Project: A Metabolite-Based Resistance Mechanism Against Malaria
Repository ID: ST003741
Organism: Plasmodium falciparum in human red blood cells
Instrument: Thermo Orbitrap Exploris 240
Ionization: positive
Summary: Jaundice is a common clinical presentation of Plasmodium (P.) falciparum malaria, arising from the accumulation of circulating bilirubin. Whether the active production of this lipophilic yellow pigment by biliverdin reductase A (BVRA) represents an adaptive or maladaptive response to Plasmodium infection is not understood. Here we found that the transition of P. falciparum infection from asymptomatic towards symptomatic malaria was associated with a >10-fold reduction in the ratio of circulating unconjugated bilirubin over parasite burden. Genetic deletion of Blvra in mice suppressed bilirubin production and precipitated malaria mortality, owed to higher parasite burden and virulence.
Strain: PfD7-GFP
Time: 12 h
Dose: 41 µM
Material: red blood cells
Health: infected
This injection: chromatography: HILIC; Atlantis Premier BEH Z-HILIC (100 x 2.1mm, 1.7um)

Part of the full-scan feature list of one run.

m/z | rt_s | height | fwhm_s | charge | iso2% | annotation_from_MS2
194.138 | 422 | 1.1e6 | 8 | 1 | - |
70.065 | 422 | 8.9e5 | 4 | - | - |
111.091 | 423 | 7.8e5 | 31 | - | - | C6H11N2+
121.087 | 423 | 3.0e6 | 6 | - | - |
174.112 | 426 | 2.9e6 | 10 | 1 | 1 | C8H16NO3+
121.087 | 428 | 5.4e6 | 6 | - | - |
116.070 | 429 | 3.9e7 | 6 | 1 | - |
70.065 | 429 | 2.2e6 | 7 | 1 | - |
121.087 | 430 | 5.5e6 | 5 | - | - |
74.096 | 430 | 2.6e6 | 4 | - | - |
70.065 | 431 | 2.0e6 | 6 | 1 | - |
118.086 | 435 | 6.6e5 | 17 | - | - |
74.096 | 436 | 3.6e6 | 4 | - | - |
74.096 | 438 | 3.9e6 | 4 | - | - |
111.091 | 440 | 8.6e5 | 17 | - | - | C6H11N2+
162.112 | 441 | 9.5e6 | 9 | 1 | 1 |
74.096 | 441 | 4.0e6 | 4 | - | - |
163.116 | 441 | 8.0e5 | 9 | 1 | - |
144.102 | 442 | 5.8e5 | 6 | 1 | - | C7H14NO2+
74.096 | 443 | 3.9e6 | 6 | 1 | - |
74.096 | 446 | 4.3e6 | 10 | 1 | - |
86.908 | 446 | 6.0e5 | 6 | - | - |
84.911 | 447 | 1.6e6 | 8 | - | - |
118.086 | 448 | 5.4e5 | 5 | - | - |
162.112 | 450 | 2.3e7 | 4 | 1 | 1 | C7H16NO3+
229.154 | 450 | 2.1e7 | 5 | 1 | - |
200.068 | 451 | 2.6e6 | 5 | 1 | 8 |
122.924 | 451 | 1.4e6 | 3 | - | - |
267.110 | 451 | 7.6e5 | 5 | 1 | 9 |
182.081 | 452 | 1.8e6 | 8 | 1 | 1 | C9H12NO3+
79.990 | 452 | 6.4e5 | 4 | - | - |
279.110 | 453 | 6.3e5 | 6 | 1 | 9 |
262.128 | 459 | 1.7e6 | 4 | 1 | - | CAR 4:1;O2, C11H19NO6 [M+H]+
192.123 | 460 | 5.2e5 | 5 | 1 | - | C8H18NO4+
206.886 | 463 | 1.7e7 | 11 | 1 | 23 |
176.128 | 463 | 1.6e6 | 4 | - | - | C8H18NO3+
104.070 | 463 | 1.5e6 | 4 | 1 | - | gamma-Aminobutyric acid, C4H9NO2 [M+H]+
290.847 | 464 | 3.7e7 | 9 | 1 | 29 |
458.769 | 464 | 9.2e6 | 9 | 1 | 43 |
542.730 | 464 | 6.9e6 | 9 | 1 | 49 |
374.808 | 464 | 6.1e6 | 9 | 1 | 36 |
626.691 | 464 | 3.1e6 | 10 | 1 | 59 |
79.990 | 464 | 1.9e6 | 14 | 1 | 10 |
710.653 | 464 | 1.9e6 | 11 | 1 | 66 |
294.843 | 464 | 1.2e6 | 10 | - | - |
794.614 | 464 | 1.0e6 | 11 | 1 | 82 |
546.726 | 464 | 7.3e5 | 8 | 1 | 13 |
462.765 | 464 | 7.3e5 | 8 | 1 | 10 |
122.924 | 465 | 2.7e7 | 12 | 1 | 15 |
131.118 | 466 | 7.5e6 | 4 | - | - | 1-Piperazineethanol, C6H14N2O [M+H]+
74.096 | 467 | 1.4e6 | 6 | - | - |
111.091 | 469 | 5.4e5 | 4 | - | - | C6H11N2+
203.223 | 471 | 9.7e5 | 16 | 1 | - | Spermine, C10H26N4 [M+H]+
176.128 | 472 | 1.4e6 | 12 | 1 | - | C8H18NO3+
146.165 | 472 | 8.7e5 | 28 | 1 | - | spermidine, C7H19N3 [M+H]+
162.112 | 473 | 9.8e5 | 9 | 1 | - | C7H16NO3+
74.096 | 474 | 3.7e6 | 5 | - | - |
74.096 | 476 | 3.7e6 | 7 | - | - |
144.102 | 476 | 7.1e5 | 9 | 1 | - | C7H14NO2+
111.091 | 478 | 8.4e5 | 12 | - | - | C6H11N2+
229.154 | 478 | 7.2e5 | 16 | 1 | - | C11H21N2O3+
74.096 | 479 | 4.7e6 | 6 | - | - |
74.096 | 481 | 4.2e6 | 4 | - | - |
192.123 | 483 | 1.3e6 | 7 | 1 | 34 | C8H18NO4+
74.096 | 484 | 4.7e6 | 6 | - | - |
111.091 | 484 | 8.8e5 | 5 | - | - | C6H11N2+
241.154 | 486 | 6.2e5 | 29 | - | - | C12H21N2O3+
185.983 | 492 | 5.4e5 | 28 | 1 | 2 |
111.092 | 494 | 8.3e5 | 8 | - | - | C6H11N2+
74.096 | 496 | 4.8e6 | 12 | 1 | - |
176.128 | 496 | 3.5e6 | 6 | 1 | 1 | C8H18NO3+
713.066 | 499 | 2.2e6 | 7 | 1 | 79 |
711.069 | 499 | 2.0e6 | 7 | 1 | - |
709.072 | 499 | 9.6e5 | 7 | 1 | - |
717.060 | 500 | 9.8e5 | 7 | 1 | 41 |
64.016 | 504 | 1.3e6 | 3 | - | - |
64.016 | 506 | 8.3e6 | 5 | - | - |
74.096 | 506 | 3.4e6 | 5 | - | - |
314.779 | 506 | 1.5e6 | 4 | - | - |
198.862 | 506 | 1.1e6 | 4 | - | - |
196.865 | 506 | 1.1e6 | 4 | - | - |
316.776 | 506 | 9.8e5 | 4 | - | - |
312.782 | 506 | 9.4e5 | 4 | - | - |
111.091 | 506 | 7.5e5 | 6 | - | - |
432.693 | 506 | 7.5e5 | 4 | - | - |
82.945 | 507 | 5.5e6 | 5 | - | - |
206.894 | 507 | 2.7e6 | 5 | - | - |
208.891 | 507 | 1.5e6 | 5 | - | - |
332.839 | 507 | 1.2e6 | 4 | - | - |
334.836 | 507 | 1.1e6 | 5 | - | - |
392.795 | 507 | 8.9e5 | 3 | - | - |
324.808 | 507 | 7.9e5 | 4 | - | - |
460.782 | 507 | 6.7e5 | 3 | - | - |
322.811 | 507 | 6.2e5 | 4 | - | - |
390.798 | 507 | 6.0e5 | 3 | - | - |
528.769 | 507 | 6.0e5 | 3 | - | - |
458.785 | 507 | 5.4e5 | 3 | - | - |
90.976 | 508 | 2.7e7 | 5 | 1 | 1 |
80.948 | 508 | 1.6e7 | 6 | - | - |
410.855 | 508 | 2.7e6 | 6 | 1 | 66 |
342.868 | 508 | 2.5e6 | 5 | - | - |
344.865 | 508 | 1.5e6 | 6 | - | - |
400.827 | 508 | 1.4e6 | 4 | - | - |
402.824 | 508 | 1.2e6 | 4 | - | - |
274.881 | 508 | 1.2e6 | 5 | - | - |
468.814 | 508 | 9.8e5 | 4 | - | - |
148.935 | 508 | 9.3e5 | 6 | - | - |
470.811 | 508 | 8.7e5 | 5 | - | - |
536.801 | 508 | 7.8e5 | 5 | - | - |
276.878 | 508 | 7.2e5 | 5 | - | - |
604.788 | 508 | 6.4e5 | 4 | - | - |
538.798 | 508 | 6.4e5 | 5 | - | - |
606.785 | 508 | 5.1e5 | 6 | - | - |
90.976 | 508 | 3.8e7 | 4 | 1 | 1 |
216.922 | 508 | 2.4e7 | 6 | 1 | 33 |
284.910 | 508 | 4.2e6 | 7 | 1 | 35 |
478.843 | 508 | 2.3e6 | 6 | 1 | 53 |
546.830 | 508 | 1.7e6 | 6 | 1 | 75 |
614.817 | 508 | 1.3e6 | 6 | 1 | 56 |
750.792 | 508 | 6.4e5 | 6 | - | - |
226.951 | 509 | 9.4e7 | 7 | 1 | 1 |
64.016 | 509 | 2.2e7 | 8 | 1 | - |
158.964 | 509 | 1.8e7 | 7 | 1 | 1 |
294.938 | 509 | 1.6e7 | 7 | 1 | 1 |
352.897 | 509 | 8.3e6 | 6 | 1 | 33 |
420.884 | 509 | 7.6e6 | 6 | 1 | 31 |
488.872 | 509 | 5.5e6 | 6 | 1 | 30 |
556.859 | 509 | 4.0e6 | 6 | 1 | 33 |
624.846 | 509 | 2.7e6 | 7 | 1 | 32 |
692.833 | 509 | 1.8e6 | 7 | 1 | 32 |
760.821 | 509 | 1.1e6 | 6 | 1 | 37 |
682.804 | 509 | 8.4e5 | 6 | 1 | 77 |
90.976 | 510 | 3.9e7 | 6 | 1 | 1 |
362.926 | 510 | 2.1e7 | 6 | 1 | 2 |
430.913 | 510 | 1.6e7 | 6 | 1 | 3 |
498.900 | 510 | 1.1e7 | 6 | 1 | 3 |
566.887 | 510 | 6.7e6 | 6 | 1 | 4 |
634.875 | 510 | 3.8e6 | 6 | 1 | 4 |
702.862 | 510 | 2.3e6 | 6 | 1 | - |
770.849 | 510 | 1.5e6 | 6 | 1 | 5 |
828.808 | 510 | 7.1e5 | 7 | 1 | 32 |
838.836 | 511 | 7.6e5 | 6 | 1 | - |
226.944 | 511 | 5.8e5 | 6 | - | - |
64.016 | 515 | 9.9e6 | 9 | - | - |
74.096 | 515 | 3.3e6 | 5 | - | - |
64.016 | 516 | 7.1e6 | 4 | - | - |
74.096 | 519 | 4.7e6 | 3 | - | - |
74.096 | 520 | 5.5e6 | 7 | - | - |
111.091 | 520 | 9.5e5 | 45 | - | - | C6H11N2+
332.331 | 521 | 1.2e6 | 74 | - | - | C23H42N [M]+
304.299 | 521 | 5.9e5 | 74 | - | - | C21H38N [M]+
74.096 | 522 | 5.7e6 | 5 | - | - |
261.144 | 524 | 7.5e5 | 6 | 1 | - | gamma-Glutamylleucine, C11H20N2O5 [M+H]+
74.096 | 526 | 6.1e6 | 6 | 1 | - |
74.096 | 528 | 6.1e6 | 4 | 1 | - |
132.076 | 530 | 8.3e5 | 3 | - | - | C4H10N3O2+
74.096 | 531 | 6.3e6 | 19 | - | - |
132.076 | 533 | 8.9e6 | 3 | - | - | C4H10N3O2+
261.144 | 533 | 7.7e5 | 6 | 1 | - | gamma-Glutamylleucine, C11H20N2O5 [M+H]+
132.066 | 535 | 2.4e6 | 9 | 1 | - |
154.058 | 536 | 2.4e6 | 6 | 1 | - |
262.128 | 536 | 8.4e5 | 6 | 1 | - | CAR 4:1;O2, C11H19NO6 [M+H]+
132.066 | 537 | 2.4e6 | 7 | 1 | - |
90.055 | 539 | 9.5e5 | 6 | - | - | C3H8NO2+
285.128 | 541 | 8.9e5 | 10 | 1 | - |
132.077 | 542 | 3.0e7 | 5 | 1 | - |
154.058 | 542 | 2.6e6 | 6 | - | - |
263.146 | 542 | 2.4e6 | 9 | 1 | 1 | C8H19N6O4+
133.080 | 542 | 1.3e6 | 11 | 1 | - |
176.040 | 542 | 7.1e5 | 13 | 1 | - |
170.032 | 543 | 1.7e6 | 13 | - | - |
90.055 | 544 | 1.5e6 | 7 | 1 | - | C3H8NO2+
120.065 | 546 | 5.3e5 | 4 | - | - | C4H10NO3+
74.096 | 553 | 6.8e6 | 4 | - | - |
120.065 | 553 | 1.0e6 | 8 | 1 | - | C4H10NO3+
74.096 | 559 | 7.5e6 | 6 | - | - |
185.983 | 562 | 4.9e5 | 54 | - | - |
111.091 | 565 | 8.7e5 | 16 | - | - | C6H11N2+
74.096 | 566 | 7.6e6 | 7 | - | - |
279.686 | 569 | 8.1e5 | 17 | 2 | - |
74.096 | 570 | 7.5e6 | 9 | 1 | - |
283.069 | 574 | 9.3e5 | 4 | - | - |
521.168 | 574 | 8.0e5 | 6 | - | - |
261.087 | 575 | 2.2e7 | 7 | 1 | 5 | C8H18N2O4S [M+Na]+
277.061 | 575 | 1.1e7 | 6 | 1 | 5 |
759.266 | 575 | 8.4e5 | 4 | - | - |
166.053 | 575 | 6.7e5 | 6 | - | - |
499.186 | 576 | 1.3e7 | 9 | 1 | 7 |
515.160 | 576 | 5.2e6 | 15 | 1 | 11 | C16H36KN4O8S2+
284.163 | 576 | 3.9e6 | 17 | 1 | 6 |
534.121 | 576 | 3.1e6 | 7 | 1 | 8 |
533.123 | 576 | 2.9e6 | 14 | - | - |
737.786 | 576 | 1.0e6 | 5 | 1 | - |
297.159 | 576 | 8.9e5 | 10 | - | - |
618.235 | 576 | 6.7e5 | 5 | 2 | - |
404.151 | 576 | 6.6e5 | 8 | - | - |
745.271 | 576 | 6.5e5 | 5 | - | - |
737.284 | 577 | 1.3e7 | 15 | 1 | 13 |
772.220 | 577 | 1.5e6 | 14 | 1 | - |
864.320 | 577 | 5.1e5 | 8 | 2 | - |
753.258 | 578 | 2.5e6 | 14 | 1 | - |
845.843 | 579 | 8.6e5 | 10 | 2 | - |
239.128 | 579 | 5.6e5 | 9 | - | - |
239.123 | 579 | 5.1e5 | 10 | - | - |
834.853 | 580 | 1.9e6 | 9 | 2 | - |
239.093 | 580 | 1.3e6 | 11 | - | - |
477.222 | 580 | 6.4e5 | 11 | - | - |
755.255 | 581 | 5.6e5 | 14 | - | - |
239.106 | 581 | 9.1e8 | 9 | 1 | 4 |
477.204 | 581 | 1.8e8 | 9 | 1 | 8 | C16H37N4O8S2+
240.105 | 581 | 4.8e6 | 8 | - | - |
240.102 | 581 | 4.3e6 | 9 | - | - |
99.091 | 581 | 6.7e5 | 7 | - | - |
853.328 | 581 | 6.4e5 | 11 | 2 | - |
715.302 | 582 | 3.3e7 | 9 | 1 | 13 |
834.351 | 582 | 2.4e6 | 9 | 1 | 17 |
530.115 | 582 | 1.5e6 | 11 | 1 | - |
79.479 | 582 | 1.2e6 | 9 | - | - |
845.342 | 582 | 7.7e5 | 11 | - | - |
239.156 | 583 | 7.0e5 | 9 | - | - |
132.102 | 583 | 5.7e5 | 54 | - | - | C6H14NO2+
477.233 | 583 | 5.4e5 | 10 | - | - |
771.222 | 585 | 1.7e6 | 13 | - | - |
774.219 | 585 | 5.0e5 | 13 | - | - |
734.277 | 586 | 6.0e5 | 8 | - | - |
618.235 | 587 | 5.0e5 | 5 | 1 | - |
277.061 | 588 | 1.1e7 | 6 | - | - |
283.143 | 588 | 3.2e6 | 7 | - | - |
111.091 | 588 | 6.7e5 | 5 | - | - |
279.060 | 588 | 5.6e5 | 6 | - | - |
759.266 | 588 | 5.2e5 | 4 | - | - |
283.069 | 590 | 6.6e5 | 6 | 1 | 4 |
74.096 | 593 | 7.5e6 | 5 | - | - |
220.105 | 593 | 3.2e6 | 6 | 1 | - |
236.079 | 593 | 1.7e6 | 7 | 1 | 6 |
111.091 | 593 | 8.2e5 | 47 | - | - | C6H11N2+
198.123 | 595 | 7.9e6 | 13 | 1 | 1 |
130.050 | 595 | 2.2e6 | 4 | - | - |
199.127 | 595 | 7.8e5 | 13 | 1 | - |
74.096 | 595 | 7.6e6 | 8 | - | - |
147.076 | 596 | 1.9e7 | 5 | 1 | - | Glutamine, C5H10N2O3 [M+H]+
191.040 | 599 | 1.1e6 | 13 | 1 | - |
147.076 | 600 | 3.0e7 | 6 | 1 | 1 | Glutamine, C5H10N2O3 [M+H]+
130.050 | 600 | 5.3e6 | 6 | 1 | 1 |
169.058 | 600 | 2.6e6 | 8 | 1 | 1 |
148.079 | 600 | 1.7e6 | 6 | 1 | - |
185.032 | 600 | 1.5e6 | 8 | 1 | 7 |
385.175 | 600 | 6.6e5 | 8 | 1 | 6 |
212.139 | 600 | 6.5e5 | 7 | 1 | - | C10H18N3O2+
84.044 | 600 | 6.4e5 | 7 | 1 | - | C4H6NO+
74.096 | 607 | 7.3e6 | 5 | - | - |
133.061 | 607 | 1.1e6 | 3 | - | - |
133.061 | 613 | 5.6e6 | 8 | 1 | 1 |
177.024 | 613 | 6.7e5 | 10 | 1 | - |
258.110 | 614 | 9.3e6 | 6 | 1 | 1 | C8H21NO6P+
198.123 | 614 | 2.8e6 | 9 | 1 | - |
280.092 | 615 | 1.8e6 | 7 | 1 | 1 | C8H20NO6P [M+Na]+
296.066 | 615 | 1.5e6 | 7 | 1 | 8 | C8H20NO6P [M+K]+
263.082 | 615 | 5.0e5 | 9 | 1 | - |
74.096 | 617 | 7.6e6 | 8 | - | - |
106.050 | 617 | 7.9e5 | 8 | 1 | - |
74.096 | 621 | 7.5e6 | 6 | - | - |
74.096 | 627 | 7.1e6 | 4 | - | - |
74.096 | 628 | 7.3e6 | 3 | - | - |
74.096 | 630 | 7.2e6 | 4 | - | - |
74.096 | 635 | 7.5e6 | 12 | - | - |
185.983 | 636 | 5.1e5 | 63 | - | - |
365.105 | 637 | 5.2e5 | 6 | 1 | 4 |
230.113 | 638 | 5.2e5 | 7 | 1 | - |
74.096 | 643 | 7.1e6 | 10 | - | - |
111.091 | 643 | 6.8e5 | 20 | - | - | C6H11N2+
74.096 | 648 | 7.2e6 | 4 | - | - |
176.103 | 650 | 8.6e5 | 9 | 1 | - | Citrulline, C6H13N3O3 [M+H]+
348.070 | 651 | 6.0e5 | 16 | 1 | - |
74.096 | 653 | 6.9e6 | 8 | - | - |
203.150 | 654 | 8.0e5 | 6 | 1 | - | C8H19N4O2+
148.060 | 655 | 1.2e7 | 4 | 1 | - | glutamic acid, C5H9NO4 [M+H]+
198.123 | 655 | 1.2e6 | 5 | - | - |
198.123 | 658 | 1.2e6 | 6 | 1 | - |
148.060 | 659 | 2.0e7 | 5 | 1 | 1 | glutamic acid, C5H9NO4 [M+H]+
130.050 | 659 | 1.4e6 | 7 | 1 | - |
149.063 | 659 | 1.0e6 | 5 | 1 | - |
84.044 | 659 | 5.6e5 | 7 | 1 | - | C4H6NO+
153.077 | 659 | 5.4e5 | 7 | - | - |
417.197 | 661 | 1.2e6 | 6 | 1 | 1 |
74.096 | 662 | 6.4e6 | 8 | - | - |
74.096 | 665 | 6.7e6 | 4 | - | - |
375.223 | 665 | 1.6e6 | 10 | 1 | - |
111.091 | 665 | 1.0e6 | 9 | - | - | C6H11N2+
74.096 | 666 | 1.1e7 | 5 | 1 | - |
239.106 | 666 | 2.6e6 | 4 | 1 | - |
104.107 | 666 | 7.6e5 | 4 | - | - |
118.086 | 666 | 6.7e5 | 18 | - | - |
204.123 | 666 | 5.0e5 | 5 | - | - |
74.096 | 666 | 4.2e7 | 6 | 1 | - |
182.165 | 666 | 5.4e5 | 5 | 1 | - |
216.063 | 666 | 5.2e5 | 7 | 1 | - |
143.154 | 666 | 5.2e5 | 3 | - | - | C8H19N2+
74.096 | 667 | 3.8e7 | 4 | 1 | - |
139.123 | 667 | 1.2e6 | 4 | 1 | - | C8H15N2+
184.181 | 667 | 9.9e5 | 5 | 1 | - |
113.107 | 667 | 9.8e5 | 6 | 1 | - |
167.154 | 667 | 8.8e5 | 4 | 1 | - |
72.081 | 667 | 6.1e5 | 6 | 1 | 10 |
75.100 | 668 | 1.7e6 | 4 | 1 | - |
185.983 | 668 | 5.5e5 | 43 | - | - |
347.094 | 677 | 2.8e6 | 7 | 1 | 9 | C10H23N2O7S2+
74.096 | 678 | 9.0e6 | 4 | - | - |
198.123 | 678 | 5.1e5 | 8 | 1 | - | C9H16N3O2+
308.091 | 679 | 1.1e7 | 7 | 1 | 4 |
330.073 | 679 | 9.9e5 | 9 | 1 | 4 |
74.096 | 684 | 9.3e6 | 8 | - | - |
74.096 | 691 | 9.1e6 | 4 | - | - |
74.096 | 693 | 9.0e6 | 6 | - | - |
179.128 | 696 | 1.0e6 | 5 | - | - |
74.096 | 698 | 9.5e6 | 4 | 1 | - |
206.653 | 700 | 9.6e5 | 22 | - | - |
206.152 | 703 | 4.2e6 | 22 | 1 | - |
185.128 | 703 | 1.1e6 | 12 | 2 | - |
369.249 | 703 | 5.1e6 | 12 | 1 | 2 | C18H33N4O4+
349.054 | 709 | 8.2e6 | 13 | 1 | 2 | Inosine-5'-monophosphate, C10H13N4O8P [M+H]+
371.036 | 709 | 9.3e5 | 16 | - | - |
697.100 | 709 | 5.3e5 | 10 | 1 | 6 |
357.249 | 710 | 2.9e7 | 13 | 1 | 2 |
74.096 | 710 | 9.5e6 | 23 | - | - |
179.128 | 710 | 7.1e6 | 13 | 2 | - |
214.647 | 710 | 6.4e5 | 10 | 2 | - |
137.046 | 710 | 5.7e5 | 13 | 1 | - |
134.045 | 713 | 5.9e5 | 8 | 1 | - | Aspartic acid, C4H7NO4 [M+H]+
111.091 | 722 | 7.5e5 | 82 | - | - | C6H11N2+
156.076 | 727 | 1.0e7 | 14 | 1 | - | histidine, C6H9N3O2 [M+H]+
162.097 | 727 | 2.4e6 | 13 | - | - |
146.165 | 727 | 8.9e5 | 10 | 1 | - | spermidine, C7H19N3 [M+H]+
189.159 | 732 | 3.3e7 | 7 | 1 | - | Nepsilon,nepsilon,nepsilon-trimethyllysine, C9H20N2O2 [M+H]+
190.163 | 732 | 3.2e6 | 7 | 1 | - |
123.055 | 735 | 3.7e6 | 5 | - | - |
73.791 | 735 | 1.1e6 | 3 | - | - |
73.791 | 737 | 1.3e6 | 4 | - | - |
664.115 | 738 | 3.5e7 | 6 | 1 | 5 |
74.096 | 738 | 6.4e6 | 4 | - | - |
225.126 | 738 | 8.4e5 | 7 | 1 | 6 | C8H21N2O3S+
332.561 | 738 | 5.0e5 | 6 | 2 | - |
123.055 | 739 | 5.8e6 | 12 | 1 | - |
73.791 | 739 | 1.5e6 | 5 | - | - |
686.097 | 739 | 8.3e5 | 12 | 1 | 5 |
74.096 | 740 | 7.4e6 | 4 | - | - |
484.276 | 741 | 1.6e6 | 15 | 1 | 3 |
242.642 | 745 | 4.7e6 | 9 | 2 | - |
278.080 | 745 | 6.6e5 | 7 | 1 | 5 | C9H16N3O5S+
246.181 | 746 | 3.0e6 | 9 | 1 | - | C11H24N3O3+
74.096 | 751 | 8.5e6 | 11 | - | - |
74.096 | 756 | 8.0e6 | 4 | - | - |
74.096 | 758 | 8.2e6 | 7 | - | - |
123.055 | 762 | 1.8e6 | 8 | - | - |
123.055 | 764 | 1.6e6 | 3 | - | - |
188.175 | 766 | 1.3e6 | 7 | 1 | - | N1-Acetylspermidine, C9H21N3O [M+H]+
123.055 | 768 | 1.4e6 | 7 | - | - |
146.165 | 769 | 8.4e5 | 32 | 1 | - | spermidine, C7H19N3 [M+H]+
74.096 | 773 | 8.3e6 | 22 | - | - |
399.144 | 777 | 1.3e6 | 7 | 1 | 4 | S-adenosyl-L-methionine, C15H22N6O5S [M+H]+
142.026 | 778 | 6.3e5 | 26 | - | - | C2H9NO4P+
473.119 | 779 | 7.1e6 | 7 | 1 | 2 | C14H27N4O10P2+
176.116 | 782 | 8.3e5 | 4 | - | - |
184.073 | 784 | 1.0e6 | 6 | - | - | C5H15NO4P+
175.119 | 785 | 8.1e7 | 6 | 1 | - |
176.122 | 785 | 5.4e6 | 6 | 1 | 1 |
181.139 | 785 | 4.7e6 | 6 | - | - |
176.116 | 785 | 1.2e6 | 6 | 1 | 3 |
349.230 | 785 | 8.2e5 | 6 | 1 | - | C12H29N8O4+
74.096 | 789 | 7.7e6 | 5 | - | - |
431.072 | 794 | 6.9e5 | 7 | 1 | 2 |
74.096 | 796 | 7.9e6 | 11 | - | - |
336.047 | 796 | 1.6e6 | 22 | 1 | 2 | C11H14NO9P [M+H]+
123.055 | 798 | 7.8e5 | 36 | - | - |
111.091 | 799 | 6.5e5 | 7 | - | - | C6H11N2+
74.096 | 800 | 7.8e6 | 14 | - | - |
147.113 | 801 | 3.0e6 | 4 | - | - |
84.081 | 803 | 9.7e5 | 8 | 1 | - |
147.113 | 804 | 6.2e6 | 5 | 1 | - |
153.133 | 804 | 1.2e6 | 7 | - | - |
130.086 | 804 | 6.5e5 | 7 | 1 | - | C6H12NO2+
74.096 | 811 | 7.5e6 | 14 | - | - |
489.114 | 815 | 1.1e6 | 7 | 1 | 4 | Citicoline, C14H27N4O11P2 [M]+
337.171 | 815 | 5.3e5 | 14 | 1 | - | C12H25N4O7+
118.086 | 815 | 5.2e5 | 45 | - | - |
133.097 | 819 | 1.9e6 | 4 | - | - |
116.070 | 820 | 8.9e5 | 5 | - | - |
146.165 | 822 | 6.1e5 | 3 | - | - | spermidine, C7H19N3 [M+H]+
184.073 | 823 | 9.3e6 | 35 | 1 | - | C5H15NO4P+
74.096 | 823 | 6.7e6 | 5 | - | - |
351.206 | 823 | 1.5e6 | 5 | 1 | 5 |
115.086 | 824 | 2.2e6 | 4 | 1 | - | C5H11N2O+
133.097 | 825 | 2.1e7 | 6 | 1 | - |
116.070 | 825 | 5.1e6 | 6 | 1 | - |
70.065 | 825 | 9.7e5 | 6 | 1 | - |
225.127 | 825 | 7.9e5 | 6 | 1 | 4 | C8H21N2O3S+
133.097 | 826 | 2.0e7 | 3 | 1 | - |
146.165 | 826 | 6.7e6 | 6 | 1 | - | spermidine, C7H19N3 [M+H]+
134.100 | 826 | 1.2e6 | 5 | 1 | - |
357.216 | 826 | 5.0e5 | 5 | - | - |
